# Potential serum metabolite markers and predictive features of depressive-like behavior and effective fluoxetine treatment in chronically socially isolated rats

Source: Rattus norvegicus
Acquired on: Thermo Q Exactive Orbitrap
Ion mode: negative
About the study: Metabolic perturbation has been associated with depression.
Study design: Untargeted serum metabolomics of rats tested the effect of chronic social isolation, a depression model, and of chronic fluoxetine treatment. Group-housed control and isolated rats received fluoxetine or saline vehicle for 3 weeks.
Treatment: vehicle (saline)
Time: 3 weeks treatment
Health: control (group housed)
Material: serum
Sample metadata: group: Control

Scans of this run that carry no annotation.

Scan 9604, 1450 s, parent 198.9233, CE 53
165.7487 999
155.7148 980
87.1307 915
85.5605 866
64.1587 810
51.8778 743

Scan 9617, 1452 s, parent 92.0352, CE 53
92.0353 999
89.3014 30
60.1995 29

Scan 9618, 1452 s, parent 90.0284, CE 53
90.0285 999
79.4134 64
63.7818 63
55.6364 61
78.7145 59
83.3907 59
85.6561 58
84.3457 57
53.4730 54
55.1021 52

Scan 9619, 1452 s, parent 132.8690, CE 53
132.8692 999
76.0681 47
87.1538 47
79.3765 42
85.1992 42

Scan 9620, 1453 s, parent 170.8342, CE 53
170.8344 999
135.6219 124
109.5403 124
59.5705 108
89.8306 107
157.5757 106
156.7704 106
108.2161 100
59.8492 99
91.6429 98

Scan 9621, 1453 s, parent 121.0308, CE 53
61.9883 999
93.6742 736
72.1811 701
81.9183 663
50.8210 652
79.6090 639
51.8873 570

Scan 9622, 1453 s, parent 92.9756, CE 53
74.9927 999
72.2424 860
83.1542 836
76.4997 802

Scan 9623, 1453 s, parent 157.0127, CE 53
89.0250 999
95.9616 205
71.1890 200
85.7933 192
147.0217 189
66.3603 186
76.6147 170
73.8007 170
73.6308 167

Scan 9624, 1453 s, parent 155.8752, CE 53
57.9756 999
155.8756 255
119.1445 123
139.8353 116

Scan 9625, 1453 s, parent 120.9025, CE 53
95.2084 999
90.9860 968
92.6565 948
57.2315 888
56.5989 861
58.4791 856

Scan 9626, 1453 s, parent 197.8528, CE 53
61.9884 999
63.9624 221
91.9769 215
68.9955 202
63.9403 180

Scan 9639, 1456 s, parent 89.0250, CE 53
89.0251 999
71.0140 28
87.0094 17

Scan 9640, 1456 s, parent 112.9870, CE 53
68.9958 999
112.9872 54
106.2834 29
83.8948 25
66.1733 23
62.8476 22

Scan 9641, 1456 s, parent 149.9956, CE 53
75.2386 999
112.9079 925
53.3014 840
51.8906 793
55.5487 769
53.4659 759
51.0614 742

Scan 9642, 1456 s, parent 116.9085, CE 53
99.9267 999
71.0503 298
69.0896 277
54.0387 271
59.0137 264

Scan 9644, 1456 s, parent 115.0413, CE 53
58.1569 999
65.5858 873

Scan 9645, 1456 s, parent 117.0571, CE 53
99.9268 999
117.0574 412
66.9520 401
73.0300 356

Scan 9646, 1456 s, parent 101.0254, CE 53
97.4049 999
52.5965 739
63.1206 738
60.4860 677
60.3732 645

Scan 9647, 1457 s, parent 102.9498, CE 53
59.0137 999
73.0297 489
57.0344 373

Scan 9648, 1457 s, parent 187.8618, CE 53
61.9882 999
91.9750 931
107.0456 795
73.0294 769
141.1864 749
68.0735 677
53.9336 670

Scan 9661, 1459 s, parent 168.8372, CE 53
168.8375 999
56.8589 159
80.5566 140
52.4059 137

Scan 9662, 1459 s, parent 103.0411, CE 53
103.0413 999
59.0137 936
80.2305 310
57.0345 277
78.3904 269
71.5177 261

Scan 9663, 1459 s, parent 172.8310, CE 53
172.8315 999
168.8826 164
105.0203 158
55.9451 148
136.1234 142

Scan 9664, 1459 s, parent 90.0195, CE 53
83.5404 999
70.2810 885
73.3208 817
74.5367 804
50.1870 747

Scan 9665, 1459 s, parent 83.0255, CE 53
83.0256 999
64.3576 308
51.4515 303
52.8154 289

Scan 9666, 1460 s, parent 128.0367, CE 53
63.2106 999
89.3807 943
76.3845 861
52.9532 840

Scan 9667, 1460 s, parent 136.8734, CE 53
93.0356 999
53.0121 207
51.0180 206

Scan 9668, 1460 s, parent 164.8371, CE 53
58.7441 999
115.8968 966
123.3837 952
109.2562 917
79.2793 862

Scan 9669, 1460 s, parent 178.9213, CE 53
683.1566 999
980.2341 999
733.4034 935

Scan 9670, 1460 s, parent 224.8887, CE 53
61.7299 999
91.9753 992
72.4919 959
155.8052 825
71.7488 803
57.4783 754
84.3530 746

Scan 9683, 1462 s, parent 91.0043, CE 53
63.7903 999
71.8298 992
68.4769 930
51.7770 887
50.6891 882
50.0678 869
51.4632 785

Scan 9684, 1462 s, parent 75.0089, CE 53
75.0090 999
52.6946 72

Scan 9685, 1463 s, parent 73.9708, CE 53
64.9184 999
51.5825 805

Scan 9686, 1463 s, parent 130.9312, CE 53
86.9409 999
96.0471 938
89.0721 899
85.0665 856
55.8934 720
57.9273 661

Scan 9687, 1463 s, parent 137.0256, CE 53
93.0353 999
92.1155 316
91.0922 270

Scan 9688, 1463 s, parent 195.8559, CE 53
61.9883 999
57.9754 500
147.9309 301
66.9221 290
186.0491 278

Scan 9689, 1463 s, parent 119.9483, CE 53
61.9882 999
81.7318 201
102.6977 201
61.2423 201
93.5202 199
58.9608 184
57.0281 169
50.3715 167
54.2999 164

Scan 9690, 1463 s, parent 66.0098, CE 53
66.0097 999
60.9775 79
52.9546 64
59.1042 60

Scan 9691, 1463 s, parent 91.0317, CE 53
91.0296 999
86.6190 558
83.5772 510
61.7280 483

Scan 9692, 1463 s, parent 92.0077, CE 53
83.0074 999
67.0790 885
57.3657 727
61.3918 709
66.7404 704

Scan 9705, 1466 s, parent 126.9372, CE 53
82.9467 999
117.8892 208
103.3476 204
68.1732 200
112.2322 195
101.8230 181
57.4800 179
65.8872 165

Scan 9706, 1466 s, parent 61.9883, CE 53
61.9882 999

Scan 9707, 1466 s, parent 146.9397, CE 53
61.9882 999
102.9504 64
86.6604 60
86.7003 57
82.6084 54
121.8271 51
50.8776 49
84.2158 49

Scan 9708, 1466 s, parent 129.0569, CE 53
84.9437 999
86.8950 388
77.8455 371
74.4952 319

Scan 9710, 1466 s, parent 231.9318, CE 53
82.9958 999
103.0906 904
89.9738 787
55.7584 727
52.5678 686

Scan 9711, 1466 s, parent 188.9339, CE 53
56.2402 999

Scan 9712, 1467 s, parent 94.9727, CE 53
84.0370 999
58.0798 934
76.3022 862

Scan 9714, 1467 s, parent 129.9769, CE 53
61.9884 999
86.3540 755
56.4429 666
78.4558 638
85.6531 595
62.7541 586
50.1135 498

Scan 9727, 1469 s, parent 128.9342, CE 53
84.9438 999
106.8542 579
112.1085 549

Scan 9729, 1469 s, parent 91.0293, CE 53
91.0297 999
75.8606 871
60.6468 799
70.1753 756
63.2558 729
58.1307 713
66.0369 678
52.1028 643

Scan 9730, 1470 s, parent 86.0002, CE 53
86.0002 999
78.6333 346
81.0028 298
50.3772 265
57.7144 249

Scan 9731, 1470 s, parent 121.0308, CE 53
121.0311 999
66.7108 119
53.9313 109

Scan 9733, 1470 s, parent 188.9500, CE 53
144.9604 999
87.0096 543
58.9460 471
96.2359 448
137.6133 420
81.4101 418
112.3908 395
58.6035 371
74.8170 371
81.4052 369
70.1506 345
50.7020 340

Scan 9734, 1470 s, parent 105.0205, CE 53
91.9739 999
59.0164 774
55.8922 758
59.0134 668

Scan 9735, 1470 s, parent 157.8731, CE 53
57.9757 999
112.2844 280
126.3092 254
146.0737 252
129.6572 233
130.7045 229
55.7662 215
129.6828 213
75.5913 202
79.2543 187
52.8852 157

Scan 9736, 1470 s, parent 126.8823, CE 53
82.9466 999
91.1105 334
91.9763 308

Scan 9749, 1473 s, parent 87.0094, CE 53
87.0093 999
81.5789 242
79.1510 238
69.9321 234
71.4501 229
50.6895 227
52.5429 217
53.6489 213

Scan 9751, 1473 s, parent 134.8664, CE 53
134.8668 999
91.9740 66
119.8588 65
88.9924 59

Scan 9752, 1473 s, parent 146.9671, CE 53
61.9883 999
102.9503 64
87.9262 59
58.9588 31
89.0253 31

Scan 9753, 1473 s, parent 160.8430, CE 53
160.8437 999
101.6893 210
120.6469 208
59.8392 195
115.1516 185

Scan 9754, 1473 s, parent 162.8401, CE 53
162.8406 999
92.4286 204
65.8007 189
115.0215 171
59.4962 145

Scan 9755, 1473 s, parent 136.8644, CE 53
136.8642 999
93.0355 545
68.9399 146
81.9114 143

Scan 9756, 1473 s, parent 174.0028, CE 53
61.9883 999
145.0679 79
68.0960 77
169.1957 76
150.0995 70
